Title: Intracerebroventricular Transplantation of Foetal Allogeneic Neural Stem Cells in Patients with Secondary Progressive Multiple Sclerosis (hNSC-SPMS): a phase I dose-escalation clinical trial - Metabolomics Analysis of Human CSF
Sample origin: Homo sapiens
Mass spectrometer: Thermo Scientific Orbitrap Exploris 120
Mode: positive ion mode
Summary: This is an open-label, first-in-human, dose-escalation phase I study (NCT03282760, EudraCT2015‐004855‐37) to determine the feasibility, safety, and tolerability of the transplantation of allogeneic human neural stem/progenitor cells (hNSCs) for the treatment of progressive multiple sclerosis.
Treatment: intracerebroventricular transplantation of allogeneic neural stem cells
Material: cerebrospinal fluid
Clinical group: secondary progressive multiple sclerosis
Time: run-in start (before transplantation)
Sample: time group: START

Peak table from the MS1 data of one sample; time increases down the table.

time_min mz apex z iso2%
2.99 247.1666 3.1e5 1 -
2.99 725.1229 2.5e5 1 51
2.99 731.1308 1.5e5 - -
2.99 540.4476 1.2e5 1 -
2.99 732.2250 1.2e5 - -
2.99 671.1543 7.9e4 - -
2.99 363.9298 7.6e4 - -
3.00 294.9390 5.6e5 - -
3.00 501.3765 5.3e5 1 -
3.00 797.1831 2.8e5 1 36
3.00 540.8897 2.6e5 1 -
3.00 496.4211 2.1e5 1 -
3.00 792.2278 1.4e5 1 33
3.00 256.2635 1.2e5 - -
3.00 635.1483 1.2e5 - -
3.00 744.8527 8.5e4 - -
3.00 110.5218 6.4e4 - -
3.00 723.3605 6.3e4 1 -
3.00 851.5582 5.5e4 - -
3.00 630.1929 5.0e4 - -
3.00 903.5913 4.3e4 - -
3.00 80.0496 7.1e5 - -
3.01 403.2328 6.3e5 - -
3.01 457.3502 7.4e5 1 5
3.01 619.0986 3.5e5 1 31
3.01 452.3948 1.9e5 1 -
3.02 100.0759 6.2e4 - -
3.02 408.3685 2.3e5 1 -
3.03 455.3345 1.9e5 1 -
3.03 695.0969 9.6e4 1 37
3.03 369.2976 6.3e5 1 -
3.03 690.1416 4.5e4 1 -
3.04 83.0605 2.9e5 - -
3.04 523.0977 5.8e5 1 27
3.04 725.0994 4.2e5 1 29
3.04 579.1061 1.6e5 1 24
3.04 613.1481 1.4e5 - -
3.04 861.0741 1.1e5 1 33
3.04 546.1138 8.2e4 1 -
3.04 567.0611 7.3e4 1 -
3.04 375.0635 4.4e4 2 -
3.05 114.0735 7.3e5 1 4
3.05 639.1016 1.6e5 1 31
3.05 563.0745 9.1e4 1 35
3.05 618.1534 9.1e4 1 33
3.05 475.0036 9.1e4 1 31
3.05 507.0662 6.7e4 1 -
3.05 793.0863 4.4e4 1 -
3.05 711.1282 3.3e5 1 38
3.05 706.1726 1.4e5 - -
3.06 799.1625 7.9e5 1 52
3.06 745.1545 3.2e5 - -
3.06 746.1549 2.5e5 1 30
3.06 845.1133 2.0e5 1 60
3.06 840.1580 1.7e5 1 58
3.06 764.1598 1.6e5 1 43
3.06 812.6173 1.5e5 - -
3.06 727.1431 1.1e5 1 53
3.06 573.1473 1.0e5 1 25
3.06 769.1150 8.2e4 1 43
3.06 568.1918 6.9e4 1 -
3.06 653.1246 5.3e4 1 -
3.06 85.0762 5.1e5 - -
3.06 124.0871 4.0e5 - -
3.06 794.2070 3.5e5 1 52
3.06 83.0605 3.4e5 - -
3.06 783.1674 3.3e5 1 50
3.06 778.2121 1.1e5 1 56
3.06 111.0919 9.9e4 - -
3.06 88.0758 6.4e4 - -
3.06 671.2210 5.1e4 - -
3.06 672.2214 4.9e4 - -
3.06 102.1279 2.7e5 - -
3.06 404.2361 1.3e5 - -
3.06 762.1807 8.5e4 1 44
3.06 835.1237 8.0e4 1 58
3.06 665.1197 5.8e4 - -
3.07 103.9555 2.4e5 - -
3.07 905.0806 5.8e4 1 50
3.07 743.1750 4.9e4 1 47
3.07 271.2268 4.6e4 - -
3.07 141.1023 7.4e4 - -
3.08 364.3422 8.8e4 - -
3.08 614.1431 3.8e5 1 41
3.08 695.0966 1.7e5 1 41
3.08 690.1417 5.6e4 1 41
3.09 857.2069 9.1e4 - -
3.09 420.8851 1.4e5 - -
3.10 387.1327 2.5e5 1 14
3.10 540.8897 2.3e5 - -
3.10 369.1221 9.4e4 - -
3.10 431.9173 8.7e4 - -
3.10 325.2714 5.5e4 - -
3.11 515.1024 2.3e5 1 27
3.11 597.1168 1.1e5 1 41
3.11 237.0801 1.0e5 - -
3.11 376.3186 4.9e4 - -
3.11 226.1803 4.3e4 - -
3.11 503.1222 2.0e5 1 -
3.11 498.1669 1.0e5 - -
3.11 408.3086 9.9e4 - -
3.11 522.2047 7.5e4 1 -
3.11 567.1159 7.3e4 - -
3.11 449.1135 6.4e4 - -
3.11 845.1135 5.4e5 1 59
3.11 840.1580 3.2e5 1 60
3.11 103.9555 2.3e5 - -
3.11 805.1209 4.9e4 1 46
3.12 447.0997 5.4e5 1 22
3.12 429.0888 3.6e5 1 22
3.12 98.5122 2.2e5 - -
3.12 537.0691 7.4e4 - -
3.12 354.8947 4.5e4 - -
3.12 628.1198 4.5e4 - -
3.12 83.0605 3.1e5 - -
3.12 469.0814 1.4e5 1 20
3.12 153.1134 6.8e4 - -
3.12 627.1193 6.5e4 - -
3.12 95.0606 4.7e4 - -
3.12 523.3221 4.4e4 - -
3.13 124.0871 2.9e5 - -
3.13 87.0918 1.7e5 - -
3.13 838.8387 9.9e4 1 -
3.13 88.1122 7.6e4 - -
3.13 871.3985 5.7e4 1 -
3.13 101.1075 4.4e4 - -
3.13 709.1681 2.1e5 - -
3.13 369.2976 1.7e5 - -
3.14 552.1971 3.4e5 1 25
3.14 859.1652 2.1e5 1 68
3.14 781.1882 1.6e5 1 41
3.14 557.1526 1.5e5 1 -
3.14 854.2101 5.6e4 - -
3.15 709.1486 2.8e5 1 42
3.15 675.4236 1.9e5 1 12
3.15 799.1625 1.8e5 1 -
3.15 670.4684 9.4e4 1 -
3.15 776.2327 8.2e4 1 52
3.15 794.2071 6.9e4 1 -
3.15 802.1610 5.9e4 1 -
3.15 124.0871 4.6e5 - -
3.15 582.2076 5.2e4 - -
3.15 762.1809 4.8e4 1 45
3.15 905.0802 4.9e4 1 66
3.16 113.0711 5.4e5 - -
3.16 125.0711 5.2e4 - -
3.16 165.1135 4.6e4 - -
3.16 85.0762 7.5e5 - -
3.16 83.0605 5.1e5 - -
3.16 99.0555 4.9e5 - -
3.16 128.1184 2.1e5 - -
3.16 87.0918 2.0e5 - -
3.16 126.1027 1.8e5 - -
3.16 101.0711 1.5e5 - -
3.16 140.0819 1.4e5 - -
3.16 111.0919 1.4e5 - -
3.16 110.0715 1.3e5 - -
3.16 97.0762 1.3e5 - -
3.16 122.0714 8.5e4 - -
3.16 112.0871 7.6e4 - -
3.16 763.0842 7.1e4 1 43
3.16 136.0870 5.7e4 - -
3.16 95.0606 5.6e4 - -
3.16 101.0348 5.4e4 - -
3.16 98.0715 5.3e4 - -
3.16 96.0684 5.2e4 - -
3.16 151.0978 4.5e4 - -
3.17 614.1432 3.8e5 1 -
3.17 103.9555 2.3e5 - -
3.17 123.0793 1.7e5 - -
3.17 597.1168 1.2e5 1 31
3.17 624.8476 5.2e4 - -
3.17 408.3086 4.5e4 - -
3.18 912.1978 1.7e5 1 71
3.19 571.1681 2.8e5 1 27
3.19 472.9021 1.9e5 - -
3.19 917.1531 1.4e5 1 60
3.19 488.8727 1.0e5 - -
3.19 838.8386 9.3e4 - -
3.19 218.9197 9.1e4 - -
3.19 498.9015 6.2e5 1 -
3.19 566.8889 3.5e5 - -
3.19 770.8514 1.1e5 - -
3.19 575.1058 9.2e4 1 -
3.19 649.1456 8.2e4 1 37
3.19 110.5219 5.9e4 - -
3.19 676.8646 5.5e4 - -
3.19 692.8352 5.4e4 - -
3.20 182.9851 1.2e5 - -
3.20 294.9390 6.1e5 - -
3.20 110.0202 5.8e5 - -
3.20 216.9227 2.7e5 - -
3.20 702.8640 2.2e5 - -
3.20 608.8773 2.1e5 1 -
3.20 634.8765 2.0e5 - -
3.20 89.5068 1.6e5 - -
3.20 135.0030 1.5e5 - -
3.20 352.8976 1.1e5 - -
3.20 556.8602 7.2e4 - -
3.20 406.9527 5.0e4 - -
3.20 567.8922 4.4e4 - -
3.20 422.8821 4.3e4 - -
3.21 124.0870 3.6e5 - -
3.21 83.0605 2.3e5 - -
3.21 783.1674 7.6e4 - -
3.21 744.8524 5.2e4 - -
3.21 906.8266 4.4e4 - -
3.21 635.0724 2.1e5 1 36
3.21 663.1403 1.7e5 1 37
3.21 597.1168 8.8e4 1 -
3.22 840.1574 7.4e4 1 66
3.22 715.1542 5.9e4 1 -
3.23 845.1133 1.2e5 1 53
3.23 521.2036 1.9e5 1 16
3.23 799.1626 1.2e5 - -
3.23 801.1609 7.1e4 - -
3.24 859.1650 1.5e5 1 57
3.24 248.1476 8.8e4 - -
3.24 709.1482 7.5e4 1 47
3.24 579.1059 7.1e4 1 -
3.24 124.0870 4.4e5 - -
3.24 83.0605 2.7e5 - -
3.24 163.0978 9.2e4 - -
3.24 935.1624 6.9e4 1 70
3.24 381.2977 4.5e4 - -
3.24 267.2682 4.9e4 - -
3.25 630.1747 6.0e5 1 30
3.25 797.3797 1.4e5 1 29
3.25 479.3710 8.8e4 1 -
3.25 703.1174 3.3e5 1 33
3.25 639.1011 1.6e5 1 34
3.25 657.1132 1.5e5 1 32
3.25 725.0992 1.2e5 1 37
3.25 785.0657 1.1e5 1 43
3.25 567.0612 5.1e4 - -
3.26 763.0841 4.3e5 1 41
3.26 783.1673 2.9e5 - -
3.26 784.1679 2.3e5 1 34
3.26 114.0735 1.5e5 - -
3.26 655.1043 1.4e5 1 -
3.26 717.0787 1.1e5 1 29
3.26 778.2121 8.3e4 1 46
3.26 664.2861 5.0e5 1 26
3.27 103.9556 1.8e5 - -
3.27 702.2141 5.3e5 1 38
3.27 775.1569 1.9e5 1 40
3.27 931.2047 7.3e4 1 56
3.27 915.1966 7.3e4 1 -
3.27 729.1523 5.6e4 1 -
3.28 124.0870 3.9e5 - -
3.28 595.1377 2.4e5 - -
3.28 667.1769 1.8e5 1 49
3.28 472.9022 1.3e5 - -
3.28 710.1674 8.5e4 - -
3.28 840.1578 7.0e4 1 -
3.28 846.1136 9.5e4 1 -
3.28 857.1850 6.0e4 - -
3.29 154.9902 9.9e4 - -
3.29 67.0416 7.5e4 - -
3.29 217.1047 9.7e4 - -
3.29 622.0963 2.6e5 - -
3.30 658.1304 4.8e5 - -
3.30 299.0617 4.7e5 - -
3.30 429.0887 4.1e5 - -
3.30 308.0257 4.0e5 - -
3.30 375.0952 2.7e5 - -
3.30 430.0891 2.1e5 - -
3.30 249.0585 2.0e5 - -
3.30 618.1279 6.3e5 - -
3.30 373.0806 3.4e5 - -
3.30 149.0448 3.4e5 - -
3.30 281.0519 3.1e5 - -
3.30 299.0793 1.7e5 - -
3.30 270.9778 1.6e5 - -
3.31 615.1630 3.4e5 - -
3.31 809.5867 2.9e5 - -
3.31 322.0777 2.8e5 - -
3.31 190.0712 2.3e5 - -
3.31 693.1062 2.0e5 - -
3.31 665.0880 1.9e5 - -
3.31 769.1254 6.3e5 1 30
3.31 621.0966 5.4e5 - -
3.31 167.0555 4.5e5 - -
3.31 264.0902 3.6e5 - -
3.31 659.1281 2.5e5 - -
3.31 691.1096 2.3e5 - -
3.31 603.1046 2.1e5 - -
3.31 596.1378 2.1e5 - -
3.31 597.1355 1.9e5 - -
3.31 359.0286 1.5e5 - -
3.32 619.1279 3.3e5 - -
3.32 620.1254 2.9e5 - -
3.32 358.0668 2.1e5 - -
3.32 225.0429 2.0e5 - -
3.32 73.0465 2.0e5 - -
3.32 298.0819 1.9e5 - -
3.32 207.0321 1.8e5 - -
3.32 243.0710 1.8e5 - -
3.32 242.0738 1.7e5 - -
3.33 654.2107 5.2e5 - -
3.33 102.1279 2.6e5 - -
3.33 103.9555 2.1e5 - -
3.33 174.1277 1.3e5 - -
3.33 447.0996 1.1e5 - -
3.33 710.1679 9.7e4 - -
3.33 719.2057 9.0e4 - -
3.33 88.1122 8.6e4 - -
3.34 80.0495 6.4e5 - -
3.34 561.1281 4.8e5 - -
3.34 702.2140 2.0e5 1 36
3.34 69.0447 1.7e5 - -
3.34 520.1394 1.4e5 - -
3.34 537.1498 9.2e4 - -
3.34 105.9537 8.2e4 - -
3.34 145.9792 7.9e4 - -
3.34 913.1991 7.2e4 - -
3.34 100.1123 6.4e4 - -
3.34 141.1023 4.9e4 - -
3.34 485.1128 7.9e5 - -
3.34 554.1763 5.9e5 1 31
3.34 487.1091 1.9e5 - -
3.34 686.1828 1.9e5 1 -
3.34 411.0938 9.6e4 - -
3.34 692.1387 9.2e4 - -
3.34 688.1619 7.7e4 - -
3.34 88.0758 5.2e4 - -
3.34 714.2510 4.6e4 - -
3.34 153.1386 4.4e4 - -
3.35 693.1174 2.1e5 1 39
3.35 745.1543 1.8e5 1 -
3.35 67.0416 7.7e4 - -
3.35 671.1355 6.1e4 - -
3.35 667.1767 5.6e4 - -
3.35 877.5741 5.3e4 - -
3.35 140.0683 1.9e5 - -
3.35 917.1532 9.4e4 - -
3.35 932.2044 6.2e4 - -
3.36 83.0605 4.9e5 - -
3.36 113.0711 4.5e5 - -
3.36 124.0870 3.4e5 - -
3.36 85.0761 2.7e5 - -
3.36 87.0918 1.0e5 - -
3.36 810.5983 5.9e4 - -
3.36 851.5583 5.3e4 - -
3.36 95.0605 4.9e4 - -
3.36 268.6608 4.8e4 - -
3.37 341.3051 6.4e5 1 -
3.37 386.2751 1.4e5 2 -
3.37 449.2853 6.2e4 - -
3.37 267.2682 4.9e4 - -
3.37 739.6068 1.6e5 1 15
3.37 248.1476 1.3e5 2 -
3.38 565.4295 6.7e4 2 -
3.38 110.5218 4.4e4 - -
3.39 845.1134 3.5e5 1 57
3.39 111.0204 1.1e5 - -
3.39 859.1312 7.6e4 - -
3.39 82.0526 4.8e4 - -
3.39 614.1433 2.2e5 1 37
3.39 805.1498 1.2e5 1 51
3.39 840.1573 8.8e4 - -
3.39 841.1577 8.3e4 - -
3.39 842.1579 7.7e4 1 30
3.39 806.2444 7.7e4 1 -
3.40 619.0986 3.3e5 1 35
3.40 818.1943 2.7e5 1 36
3.40 799.1414 9.5e4 1 60
3.40 537.1497 8.4e4 - -
3.40 480.1574 8.2e4 - -
3.40 105.9537 8.2e4 - -
3.40 701.1379 8.1e4 1 38
3.40 879.1647 7.9e4 - -
3.40 925.1740 6.2e4 1 61
3.40 817.1938 3.2e5 - -
3.40 123.9645 2.3e5 - -
3.40 128.1184 2.1e5 - -
3.40 87.0918 2.0e5 - -
3.40 110.0715 1.6e5 - -
3.40 126.1027 1.5e5 - -
3.40 649.1247 1.4e5 - -
3.40 881.2635 1.3e5 1 30
3.40 101.0711 1.3e5 - -
3.40 880.2639 1.2e5 - -
3.40 97.0762 1.2e5 - -
3.40 788.6141 6.6e4 - -
3.40 122.0714 5.7e4 - -
3.40 136.0870 5.7e4 - -
3.40 101.0348 4.5e4 - -
3.41 83.0605 4.5e5 - -
3.41 140.0819 1.1e5 - -
3.41 631.1719 7.0e4 1 -
3.41 96.0684 5.1e4 - -
3.41 113.0711 6.6e5 - -
3.41 99.0555 5.7e5 - -
3.41 124.0871 3.9e5 - -
3.41 626.2160 1.2e5 1 -
3.41 880.1657 6.6e4 1 -
3.41 95.0606 6.3e4 - -
3.41 125.0711 6.0e4 - -
3.41 651.1223 5.0e4 - -
